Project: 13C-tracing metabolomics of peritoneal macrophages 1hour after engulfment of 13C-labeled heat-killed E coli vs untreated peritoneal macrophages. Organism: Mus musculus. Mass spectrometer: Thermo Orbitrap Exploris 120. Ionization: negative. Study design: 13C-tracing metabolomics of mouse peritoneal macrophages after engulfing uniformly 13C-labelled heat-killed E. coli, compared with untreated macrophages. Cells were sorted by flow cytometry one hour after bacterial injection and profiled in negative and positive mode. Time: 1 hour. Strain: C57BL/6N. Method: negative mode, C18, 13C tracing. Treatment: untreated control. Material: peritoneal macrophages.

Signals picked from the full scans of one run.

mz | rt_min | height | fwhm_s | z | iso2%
247.155 | 1.83 | 5.4e5 | 2 | - | -
146.025 | 1.83 | 3.5e5 | 4 | - | -
145.051 | 1.83 | 3.2e5 | 9 | - | -
171.066 | 1.83 | 3.0e5 | 9 | - | -
554.347 | 1.83 | 2.0e5 | 4 | - | -
492.209 | 1.83 | 1.9e5 | 6 | - | -
339.163 | 1.83 | 1.4e5 | 1 | - | -
555.206 | 1.83 | 1.3e5 | 1 | - | -
463.219 | 1.83 | 1.0e5 | 7 | - | -
506.224 | 1.83 | 9.3e4 | 1 | - | -
412.966 | 1.83 | 9.7e5 | 2 | - | -
285.134 | 1.83 | 8.4e5 | 9 | - | -
267.124 | 1.83 | 6.3e5 | 6 | - | -
225.113 | 1.83 | 6.2e5 | 9 | 1 | -
429.177 | 1.83 | 5.2e5 | 2 | 1 | -
269.139 | 1.83 | 4.8e5 | 12 | - | -
433.244 | 1.83 | 4.8e5 | 3 | - | -
121.030 | 1.83 | 4.1e5 | 6 | - | -
353.161 | 1.83 | 3.5e5 | 4 | - | -
596.220 | 1.83 | 3.4e5 | 1 | - | -
327.164 | 1.83 | 3.3e5 | 2 | - | -
489.234 | 1.83 | 2.8e5 | 6 | - | -
166.994 | 1.83 | 2.1e5 | 19 | - | -
331.213 | 1.83 | 2.0e5 | 4 | - | -
349.187 | 1.83 | 2.0e5 | 7 | - | -
71.014 | 1.83 | 1.7e5 | 10 | - | -
189.077 | 1.83 | 1.5e5 | 2 | - | -
409.164 | 1.83 | 1.5e5 | 4 | - | -
435.224 | 1.83 | 1.4e5 | 6 | - | -
494.224 | 1.83 | 1.4e5 | 5 | - | -
522.219 | 1.83 | 1.3e5 | 4 | - | -
505.265 | 1.83 | 1.1e5 | 4 | - | -
353.174 | 1.83 | 1.0e5 | 1 | - | -
99.045 | 1.84 | 9.2e5 | 8 | - | -
295.119 | 1.84 | 9.1e5 | 3 | 1 | -
129.092 | 1.84 | 8.6e5 | 3 | - | -
117.929 | 1.84 | 7.8e5 | 8 | - | -
237.117 | 1.84 | 7.3e5 | 1 | - | -
363.202 | 1.84 | 6.7e5 | 3 | 1 | -
341.161 | 1.84 | 6.1e5 | 8 | - | -
113.061 | 1.84 | 4.7e5 | 7 | - | -
459.224 | 1.84 | 4.5e5 | 14 | - | -
503.286 | 1.84 | 3.3e5 | 3 | - | -
189.150 | 1.84 | 2.7e5 | 2 | - | -
341.124 | 1.84 | 2.0e5 | 6 | - | -
219.087 | 1.84 | 2.0e5 | 11 | - | -
559.276 | 1.84 | 1.9e5 | 3 | - | -
156.991 | 1.84 | 1.8e5 | 7 | - | -
566.282 | 1.84 | 1.7e5 | 1 | - | -
404.201 | 1.84 | 1.7e5 | 8 | - | -
496.240 | 1.84 | 1.6e5 | 2 | - | -
421.244 | 1.84 | 1.5e5 | 4 | - | -
276.058 | 1.84 | 1.5e5 | 4 | - | -
517.229 | 1.84 | 1.5e5 | 5 | - | -
358.195 | 1.84 | 1.4e5 | 4 | - | -
156.075 | 1.84 | 9.9e4 | 2 | - | -
297.135 | 1.84 | 8.2e5 | 6 | 1 | -
299.113 | 1.84 | 5.6e5 | 6 | 1 | -
289.166 | 1.84 | 4.1e5 | 6 | - | -
114.934 | 1.84 | 3.8e5 | 7 | - | -
225.077 | 1.84 | 2.9e5 | 7 | - | -
151.076 | 1.84 | 2.4e5 | 5 | - | -
151.040 | 1.84 | 1.9e5 | 2 | - | -
348.175 | 1.84 | 1.6e5 | 7 | - | -
143.108 | 1.84 | 1.4e5 | 13 | - | -
135.045 | 1.84 | 1.4e5 | 2 | - | -
127.076 | 1.84 | 1.3e5 | 9 | - | -
421.164 | 1.84 | 1.1e5 | 3 | - | -
419.192 | 1.85 | 3.4e5 | 7 | - | -
209.118 | 1.85 | 2.5e5 | 3 | - | -
195.066 | 1.85 | 2.4e5 | 5 | - | -
345.050 | 1.85 | 1.7e5 | 6 | - | -
386.190 | 1.85 | 1.2e5 | 4 | - | -
404.156 | 1.85 | 8.8e4 | 2 | - | -
127.001 | 1.85 | 9.6e5 | 9 | - | -
445.208 | 1.85 | 5.1e5 | 7 | 1 | -
320.190 | 1.85 | 4.8e5 | 2 | - | -
339.145 | 1.85 | 4.8e5 | 5 | - | -
369.156 | 1.85 | 4.1e5 | 5 | - | -
173.046 | 1.85 | 3.3e5 | 9 | - | -
583.381 | 1.85 | 3.2e5 | 6 | - | -
415.161 | 1.85 | 2.8e5 | 7 | - | -
293.143 | 1.85 | 2.0e5 | 1 | - | -
405.177 | 1.85 | 1.8e5 | 9 | - | -
416.201 | 1.85 | 1.8e5 | 5 | - | -
314.169 | 1.85 | 1.8e5 | 2 | - | -
490.193 | 1.85 | 1.4e5 | 2 | - | -
379.197 | 1.85 | 1.3e5 | 4 | - | -
228.132 | 1.85 | 1.1e5 | 2 | - | -
376.161 | 1.85 | 1.0e5 | 2 | - | -
387.166 | 1.86 | 8.5e5 | 6 | 1 | -
431.192 | 1.86 | 8.0e5 | 4 | 1 | -
295.137 | 1.86 | 5.9e5 | 2 | - | -
225.062 | 1.86 | 3.4e5 | 2 | - | -
235.098 | 1.86 | 3.1e5 | 2 | - | -
283.104 | 1.86 | 3.0e5 | 6 | - | -
448.182 | 1.86 | 1.8e5 | 5 | - | -
187.061 | 1.86 | 1.5e5 | 9 | - | -
419.283 | 1.86 | 1.4e5 | 3 | - | -
438.235 | 1.86 | 1.3e5 | 1 | - | -
477.234 | 1.86 | 1.3e5 | 6 | - | -
227.165 | 1.86 | 1.2e5 | 3 | - | -
432.151 | 1.86 | 1.1e5 | 4 | - | -
267.088 | 1.86 | 9.2e4 | 1 | - | -
371.171 | 1.86 | 7.2e5 | 7 | - | -
375.239 | 1.86 | 5.5e5 | 2 | 1 | -
359.066 | 1.86 | 4.8e5 | 8 | - | -
146.966 | 1.86 | 3.7e5 | 6 | - | -
341.179 | 1.86 | 2.2e5 | 4 | - | -
503.250 | 1.86 | 2.0e5 | 7 | - | -
390.141 | 1.86 | 2.0e5 | 3 | - | -
491.286 | 1.86 | 2.0e5 | 2 | - | -
166.040 | 1.86 | 1.9e5 | 1 | - | -
419.151 | 1.86 | 1.6e5 | 2 | - | -
263.132 | 1.86 | 1.3e5 | 1 | - | -
371.207 | 1.87 | 8.2e5 | 3 | 1 | -
417.177 | 1.87 | 5.0e5 | 7 | - | -
251.132 | 1.87 | 3.6e5 | 1 | - | -
158.939 | 1.87 | 2.9e5 | 7 | - | -
325.129 | 1.87 | 2.8e5 | 5 | - | -
434.167 | 1.87 | 2.3e5 | 6 | - | -
434.203 | 1.87 | 2.2e5 | 2 | - | -
245.176 | 1.87 | 2.2e5 | 3 | - | -
473.203 | 1.87 | 2.1e5 | 6 | - | -
441.213 | 1.87 | 2.0e5 | 3 | - | -
483.224 | 1.87 | 9.1e4 | 1 | - | -
161.100 | 1.87 | 9.5e5 | 11 | - | -
227.129 | 1.87 | 8.7e5 | 4 | - | -
582.378 | 1.87 | 8.5e5 | 7 | - | -
403.234 | 1.87 | 4.2e5 | 4 | - | -
534.984 | 1.87 | 3.7e5 | 1 | - | -
427.198 | 1.87 | 3.1e5 | 4 | - | -
373.223 | 1.87 | 2.8e5 | 5 | - | -
419.229 | 1.87 | 2.7e5 | 15 | - | -
446.170 | 1.87 | 2.7e5 | 2 | - | -
183.066 | 1.87 | 2.3e5 | 8 | - | -
487.219 | 1.87 | 2.3e5 | 4 | - | -
267.160 | 1.87 | 2.1e5 | 2 | - | -
470.261 | 1.87 | 2.1e5 | 3 | - | -
160.936 | 1.87 | 2.0e5 | 12 | - | -
501.234 | 1.87 | 1.9e5 | 5 | - | -
329.288 | 1.87 | 1.6e5 | 2 | - | -
295.086 | 1.87 | 1.5e5 | 3 | - | -
227.202 | 1.87 | 1.3e5 | 4 | - | -
381.192 | 1.87 | 1.3e5 | 1 | - | -
351.122 | 1.87 | 1.3e5 | 8 | - | -
261.985 | 1.87 | 1.1e5 | 56 | - | -
367.140 | 1.87 | 1.1e5 | 2 | - | -
411.168 | 1.87 | 1.0e5 | 2 | - | -
443.242 | 1.87 | 9.7e4 | 2 | - | -
347.171 | 1.87 | 8.0e5 | 8 | - | -
327.145 | 1.87 | 7.9e5 | 6 | - | -
385.187 | 1.87 | 6.0e5 | 9 | - | -
311.150 | 1.87 | 4.6e5 | 7 | - | -
303.181 | 1.87 | 4.5e5 | 8 | - | -
285.207 | 1.87 | 3.8e5 | 1 | - | -
573.292 | 1.87 | 3.0e5 | 1 | - | -
722.513 | 1.87 | 2.8e5 | 2 | - | -
433.281 | 1.87 | 2.4e5 | 2 | - | -
345.228 | 1.87 | 2.3e5 | 2 | - | -
792.576 | 1.87 | 1.9e5 | 2 | - | -
211.127 | 1.87 | 1.9e5 | 5 | - | -
355.213 | 1.87 | 1.8e5 | 3 | - | -
325.184 | 1.87 | 1.8e5 | 2 | - | -
240.096 | 1.87 | 1.8e5 | 1 | - | -
871.691 | 1.87 | 1.7e5 | 2 | - | -
371.135 | 1.87 | 1.7e5 | 8 | - | -
257.176 | 1.87 | 1.4e5 | 3 | - | -
760.513 | 1.87 | 1.3e5 | 2 | - | -
383.208 | 1.87 | 1.3e5 | 3 | - | -
68.996 | 1.87 | 1.2e5 | 2 | - | -
455.193 | 1.87 | 1.2e5 | 3 | - | -
223.028 | 1.87 | 1.2e5 | 2 | - | -
373.150 | 1.88 | 8.8e5 | 5 | 1 | -
144.046 | 1.88 | 3.4e5 | 2 | - | -
182.989 | 1.88 | 2.4e5 | 4 | - | -
427.234 | 1.88 | 2.1e5 | 2 | - | -
473.276 | 1.88 | 1.9e5 | 4 | - | -
411.202 | 1.88 | 1.8e5 | 1 | - | -
306.201 | 1.88 | 1.7e5 | 3 | - | -
357.228 | 1.88 | 1.4e5 | 4 | - | -
399.239 | 1.88 | 1.4e5 | 2 | - | -
543.281 | 1.88 | 1.2e5 | 1 | - | -
333.136 | 1.88 | 9.2e5 | 2 | - | -
429.250 | 1.88 | 4.7e5 | 4 | - | -
216.854 | 1.88 | 4.3e5 | 6 | - | -
487.255 | 1.88 | 4.1e5 | 5 | - | -
585.290 | 1.88 | 3.9e5 | 2 | - | -
247.192 | 1.88 | 3.6e5 | 2 | - | -
363.079 | 1.89 | 7.6e5 | 1 | - | -
147.959 | 1.89 | 2.7e5 | 2 | - | -
66.287 | 1.89 | 7.1e5 | 2 | - | -
79.957 | 1.89 | 6.8e5 | 1 | - | -
253.093 | 1.89 | 4.9e5 | 4 | - | -
418.217 | 1.89 | 4.2e5 | 2 | - | -
471.224 | 1.89 | 3.3e5 | 12 | - | -
309.134 | 1.89 | 3.0e5 | 5 | - | -
593.300 | 1.89 | 2.8e5 | 2 | - | -
637.327 | 1.89 | 2.4e5 | 2 | - | -
229.108 | 1.90 | 9.0e5 | 2 | - | -
222.121 | 1.90 | 8.3e5 | 8 | - | -
649.330 | 1.90 | 8.3e5 | 2 | 1 | 28
673.420 | 1.90 | 6.6e5 | 2 | - | -
95.951 | 1.90 | 5.6e5 | 2 | - | -
674.424 | 1.90 | 4.8e5 | 2 | - | -
95.952 | 1.90 | 4.5e5 | 2 | - | -
74.288 | 1.90 | 4.4e5 | 1 | - | -
399.166 | 1.90 | 4.0e5 | 9 | - | -
66.538 | 1.90 | 3.8e5 | 1 | - | -
236.817 | 1.90 | 3.5e5 | 1 | - | -
132.900 | 1.90 | 3.3e5 | 3 | - | -
429.213 | 1.90 | 7.7e5 | 6 | - | -
580.362 | 1.90 | 6.1e5 | 2 | - | -
473.239 | 1.90 | 5.9e5 | 8 | - | -
413.218 | 1.90 | 4.8e5 | 13 | - | -
298.152 | 1.90 | 4.7e5 | 1 | - | -
397.187 | 1.90 | 4.4e5 | 5 | - | -
281.103 | 1.90 | 3.6e5 | 5 | - | -
183.103 | 1.90 | 3.4e5 | 2 | - | -
183.011 | 1.90 | 3.2e5 | 3 | - | -
681.389 | 1.90 | 3.1e5 | 2 | - | -
361.223 | 1.90 | 2.8e5 | 5 | - | -
679.373 | 1.90 | 2.6e5 | 2 | - | -
283.155 | 1.91 | 6.6e5 | 5 | - | -
270.208 | 1.91 | 4.6e5 | 1 | - | -
443.229 | 1.91 | 4.3e5 | 14 | - | -
281.140 | 1.91 | 3.8e5 | 2 | - | -
332.180 | 1.91 | 2.7e5 | 2 | - | -
599.306 | 1.91 | 6.6e5 | 1 | - | -
77.792 | 1.91 | 5.1e5 | 1 | - | -
138.020 | 1.91 | 4.5e5 | 3 | - | -
387.166 | 1.91 | 3.9e5 | 2 | - | -
427.198 | 1.91 | 3.8e5 | 4 | - | -
475.255 | 1.91 | 3.6e5 | 12 | - | -
609.329 | 1.91 | 3.2e5 | 1 | - | -
209.155 | 1.91 | 3.1e5 | 1 | - | -
487.292 | 1.91 | 2.2e5 | 4 | - | -
169.087 | 1.92 | 9.2e5 | 8 | - | -
207.106 | 1.92 | 7.8e5 | 5 | - | -
379.156 | 1.92 | 6.7e5 | 2 | - | -
413.182 | 1.92 | 6.0e5 | 2 | - | -
359.208 | 1.92 | 5.0e5 | 9 | - | -
405.213 | 1.92 | 4.8e5 | 2 | - | -
211.134 | 1.92 | 4.4e5 | 3 | - | -
391.197 | 1.92 | 3.4e5 | 2 | - | -
457.208 | 1.92 | 3.4e5 | 11 | - | -
87.045 | 1.92 | 1.6e5 | 9 | - | -
77.792 | 1.92 | 9.7e5 | 1 | - | -
287.186 | 1.92 | 8.7e5 | 2 | - | -
287.223 | 1.92 | 4.3e5 | 2 | - | -
113.061 | 1.92 | 3.5e5 | 8 | - | -
409.100 | 1.92 | 3.1e5 | 1 | - | -
139.076 | 1.92 | 2.8e5 | 1 | - | -
101.061 | 1.92 | 2.1e5 | 18 | - | -
385.150 | 1.92 | 1.7e5 | 2 | - | -
245.176 | 1.92 | 1.4e5 | 1 | - | -
719.441 | 1.92 | 5.3e5 | 1 | 1 | -
332.174 | 1.92 | 5.1e5 | 1 | 2 | -
695.351 | 1.92 | 4.7e5 | 2 | - | -
369.192 | 1.92 | 3.6e5 | 8 | - | -
485.239 | 1.92 | 3.1e5 | 11 | - | -
267.160 | 1.92 | 2.9e5 | 5 | - | -
417.249 | 1.92 | 2.7e5 | 11 | - | -
419.192 | 1.92 | 2.5e5 | 3 | - | -
415.197 | 1.93 | 9.6e5 | 4 | 1 | -
601.323 | 1.93 | 9.2e5 | 2 | - | -
355.176 | 1.93 | 5.3e5 | 9 | - | -
305.216 | 1.93 | 4.5e5 | 2 | - | -
269.103 | 1.93 | 4.3e5 | 2 | - | -
347.208 | 1.93 | 3.9e5 | 3 | - | -
461.239 | 1.93 | 3.3e5 | 18 | - | -
383.208 | 1.93 | 3.0e5 | 9 | - | -
447.224 | 1.93 | 2.4e5 | 6 | - | -
355.140 | 1.93 | 2.4e5 | 2 | - | -
273.171 | 1.93 | 2.2e5 | 4 | - | -
559.312 | 1.93 | 1.8e5 | 1 | - | -
337.184 | 1.93 | 9.0e5 | 2 | - | -
323.150 | 1.93 | 2.5e5 | 3 | - | -
319.176 | 1.93 | 2.3e5 | 12 | - | -
255.160 | 1.94 | 9.2e5 | 4 | - | -
211.036 | 1.94 | 5.0e5 | 2 | - | -
381.192 | 1.94 | 2.2e5 | 6 | - | -
763.596 | 1.94 | 1.9e5 | 12 | - | -
179.108 | 1.94 | 1.9e5 | 2 | - | -
129.019 | 1.94 | 1.6e5 | 1 | - | -
421.227 | 1.94 | 8.7e5 | 2 | 1 | -
197.118 | 1.94 | 7.0e5 | 2 | - | -
329.233 | 1.94 | 3.9e5 | 3 | - | -
540.331 | 1.94 | 3.4e5 | 3 | - | -
369.155 | 1.94 | 2.4e5 | 4 | - | -
410.162 | 1.94 | 1.4e5 | 1 | - | -
402.185 | 1.94 | 1.4e5 | 3 | - | -
323.190 | 1.95 | 9.1e5 | 2 | - | -
277.145 | 1.95 | 9.0e5 | 2 | - | -
81.296 | 1.95 | 7.2e5 | 2 | - | -
673.358 | 1.95 | 5.2e5 | 1 | - | -
733.457 | 1.95 | 4.5e5 | 2 | 1 | -
709.366 | 1.95 | 3.6e5 | 2 | 1 | -
820.517 | 1.95 | 3.5e5 | 2 | - | -
66.010 | 1.95 | 1.8e5 | 2 | - | -
591.339 | 1.95 | 1.5e5 | 3 | - | -
441.253 | 1.95 | 9.3e5 | 2 | - | -
345.228 | 1.95 | 3.7e5 | 7 | - | -
177.092 | 1.95 | 3.4e5 | 3 | - | -
543.445 | 1.96 | 5.9e5 | 2 | - | -
485.278 | 1.96 | 5.1e5 | 2 | - | -
427.234 | 1.96 | 3.3e5 | 10 | - | -
307.155 | 1.96 | 3.1e5 | 1 | - | -
529.304 | 1.96 | 2.8e5 | 3 | - | -
789.612 | 1.96 | 2.6e5 | 9 | - | -
160.038 | 1.96 | 2.1e5 | 9 | - | -
475.219 | 1.96 | 1.7e5 | 3 | - | -
736.513 | 1.96 | 1.5e5 | 2 | - | -
357.192 | 1.96 | 8.2e5 | 8 | - | -
665.392 | 1.96 | 6.5e5 | 1 | 1 | -
519.354 | 1.96 | 3.0e5 | 2 | - | -
573.329 | 1.96 | 2.9e5 | 2 | - | -
309.170 | 1.96 | 2.7e5 | 4 | - | -
275.186 | 1.96 | 2.4e5 | 2 | - | -
295.153 | 1.96 | 2.2e5 | 2 | - | -
368.219 | 1.96 | 2.2e5 | 1 | - | -
197.082 | 1.96 | 1.9e5 | 4 | - | -
483.260 | 1.96 | 1.8e5 | 9 | - | -
845.675 | 1.96 | 1.5e5 | 2 | - | -
545.261 | 1.96 | 1.5e5 | 6 | - | -
231.087 | 1.96 | 1.3e5 | 2 | - | -
375.257 | 1.96 | 4.6e5 | 3 | - | -
257.176 | 1.97 | 8.1e5 | 5 | - | -
439.125 | 1.97 | 7.7e5 | 2 | 1 | -
679.407 | 1.97 | 6.6e5 | 1 | - | -
399.203 | 1.97 | 5.6e5 | 11 | - | -
421.202 | 1.97 | 4.8e5 | 2 | - | -
599.321 | 1.97 | 4.0e5 | 1 | 1 | -
84.800 | 1.97 | 3.2e5 | 1 | - | -
225.150 | 1.97 | 2.9e5 | 6 | - | -
409.236 | 1.97 | 2.5e5 | 2 | - | -
411.242 | 1.97 | 2.4e5 | 1 | - | -
483.297 | 1.97 | 2.4e5 | 2 | - | -
723.382 | 1.97 | 2.3e5 | 1 | - | -
357.265 | 1.97 | 2.3e5 | 2 | - | -
389.322 | 1.97 | 2.1e5 | 3 | - | -
395.244 | 1.97 | 1.9e5 | 1 | - | -
363.203 | 1.97 | 1.7e5 | 4 | - | -
571.349 | 1.97 | 1.6e5 | 3 | - | -
403.252 | 1.97 | 1.4e5 | 4 | - | -
444.232 | 1.97 | 1.3e5 | 2 | - | -
877.371 | 1.97 | 7.7e5 | 2 | 1 | -
284.223 | 1.97 | 4.2e5 | 2 | - | -
367.231 | 1.97 | 3.6e5 | 2 | - | -
747.473 | 1.97 | 2.8e5 | 1 | - | -
439.270 | 1.97 | 2.7e5 | 2 | - | -
455.266 | 1.97 | 2.7e5 | 16 | - | -
527.323 | 1.97 | 2.3e5 | 2 | - | -
501.234 | 1.97 | 2.2e5 | 6 | - | -
231.160 | 1.97 | 1.7e5 | 3 | - | -
435.252 | 1.97 | 1.5e5 | 1 | - | -
163.076 | 1.97 | 1.3e5 | 1 | - | -
477.234 | 1.97 | 1.1e5 | 2 | - | -
524.299 | 1.98 | 9.0e5 | 2 | 1 | -
415.234 | 1.98 | 7.5e5 | 6 | 1 | -
285.171 | 1.98 | 5.8e5 | 13 | - | -
373.223 | 1.98 | 2.8e5 | 11 | - | -
221.155 | 1.98 | 2.1e5 | 1 | - | -
404.200 | 1.98 | 1.5e5 | 3 | - | -
843.595 | 1.98 | 1.5e5 | 3 | - | -
269.176 | 1.98 | 7.3e5 | 6 | - | -
871.691 | 1.98 | 4.6e5 | 13 | - | -
270.208 | 1.98 | 4.1e5 | 2 | - | -
313.202 | 1.98 | 3.7e5 | 4 | - | -
459.260 | 1.98 | 3.5e5 | 10 | - | -
455.229 | 1.98 | 3.2e5 | 7 | - | -
381.247 | 1.98 | 3.0e5 | 2 | - | -
478.294 | 1.98 | 2.5e5 | 15 | - | -
499.255 | 1.98 | 2.3e5 | 9 | - | -
360.175 | 1.98 | 2.2e5 | 2 | - | -
531.281 | 1.98 | 2.1e5 | 12 | - | -
557.297 | 1.98 | 2.0e5 | 7 | - | -
363.166 | 1.98 | 1.5e5 | 1 | - | -
305.161 | 1.98 | 1.4e5 | 2 | - | -
589.323 | 1.98 | 1.3e5 | 1 | - | -
790.616 | 1.98 | 1.2e5 | 2 | - | -
401.218 | 1.99 | 7.0e5 | 9 | - | -
762.585 | 1.99 | 4.9e5 | 12 | - | -
457.245 | 1.99 | 4.5e5 | 9 | - | -
515.250 | 1.99 | 2.0e5 | 9 | - | -
323.186 | 1.99 | 1.7e5 | 2 | - | -
748.569 | 1.99 | 1.5e5 | 7 | - | -
395.207 | 1.99 | 1.5e5 | 2 | - | -
387.239 | 1.99 | 4.7e5 | 7 | - | -
911.461 | 1.99 | 3.7e5 | 1 | 2 | -
208.062 | 1.99 | 3.4e5 | 2 | - | -
291.160 | 1.99 | 3.2e5 | 3 | - | -
517.302 | 1.99 | 1.6e5 | 5 | - | -
608.321 | 1.99 | 1.3e5 | 2 | - | -
425.258 | 2.00 | 7.6e5 | 1 | - | -
329.197 | 2.00 | 7.6e5 | 4 | 1 | -
903.463 | 2.00 | 6.2e5 | 2 | 2 | -
321.211 | 2.00 | 4.6e5 | 1 | - | -
297.047 | 2.00 | 3.2e5 | 2 | - | -
403.270 | 2.00 | 2.0e5 | 4 | - | -
